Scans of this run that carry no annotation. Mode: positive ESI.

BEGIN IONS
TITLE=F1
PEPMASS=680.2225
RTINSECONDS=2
365.133 100
337.104 53
366.135 27
338.109 12
367.146 7
339.103 5
365.199 4
317.045 4
END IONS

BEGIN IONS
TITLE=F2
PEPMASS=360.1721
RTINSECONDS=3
163.075 100
105.033 44
164.075 23
106.036 6
188.043 4
231.065 4
329.267 4
120.901 4
343.207 4
210.939 4
221.116 4
343.101 4
324.057 4
149.054 3
END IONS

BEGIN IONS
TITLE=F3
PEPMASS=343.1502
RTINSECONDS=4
163.074 100
105.032 35
164.078 12
106.034 8
165.080 4
256.040 4
125.984 3
263.096 3
200.918 3
127.006 3
306.037 3
341.277 3
163.103 3
283.161 3
END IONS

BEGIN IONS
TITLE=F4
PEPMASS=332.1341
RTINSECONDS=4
149.059 100
105.033 16
150.061 13
315.120 7
282.981 4
151.061 4
106.034 3
148.855 3
322.128 3
317.304 3
163.074 3
277.264 3
295.046 3
259.080 3
END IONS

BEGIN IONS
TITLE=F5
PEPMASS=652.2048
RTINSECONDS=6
337.102 100
338.106 24
339.115 16
365.131 14
309.172 8
595.447 7
337.197 6
298.880 6
322.370 6
149.059 6
261.100 6
392.996 5
500.133 5
548.480 5
END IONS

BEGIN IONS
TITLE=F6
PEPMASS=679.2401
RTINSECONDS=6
365.133 100
337.101 72
366.140 37
338.109 17
586.087 6
167.074 6
349.185 5
590.108 5
105.031 5
344.985 5
163.071 5
295.084 5
418.958 5
350.907 5
END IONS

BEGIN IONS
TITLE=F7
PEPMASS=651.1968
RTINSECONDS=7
337.101 100
338.107 39
339.107 13
315.119 5
331.997 5
408.834 5
365.128 4
END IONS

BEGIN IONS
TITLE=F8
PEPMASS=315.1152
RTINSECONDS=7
149.058 100
105.033 16
150.062 14
295.101 4
207.171 4
280.198 4
313.205 4
291.173 3
173.990 3
221.119 3
240.892 3
255.035 3
315.115 3
131.080 3
END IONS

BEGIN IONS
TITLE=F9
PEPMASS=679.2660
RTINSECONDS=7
365.135 100
337.103 64
366.138 33
338.107 17
367.137 6
339.103 4
364.128 4
163.078 3
293.859 3
343.150 3
335.211 3
337.171 3
574.531 3
329.910 2
END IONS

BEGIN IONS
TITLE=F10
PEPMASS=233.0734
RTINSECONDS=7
233.075 100
105.036 12
196.128 8
163.003 8
190.961 8
117.955 7
153.953 7
176.976 7
107.044 7
208.002 7
118.975 6
155.068 6
214.113 6
218.079 6
END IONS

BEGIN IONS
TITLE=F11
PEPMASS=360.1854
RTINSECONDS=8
163.074 100
105.032 23
164.079 12
344.158 5
343.151 4
256.014 3
289.104 3
179.069 3
221.116 3
312.913 3
233.085 3
261.025 3
106.033 3
170.003 3
END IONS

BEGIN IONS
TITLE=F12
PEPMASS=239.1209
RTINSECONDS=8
163.075 100
105.033 39
237.103 14
98.954 9
107.038 9
131.112 8
185.939 8
197.978 8
199.163 8
200.847 8
220.177 8
123.045 8
198.039 8
237.185 8
END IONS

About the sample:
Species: Homo sapiens
Acquired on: maXis
Material: skin swab
Study: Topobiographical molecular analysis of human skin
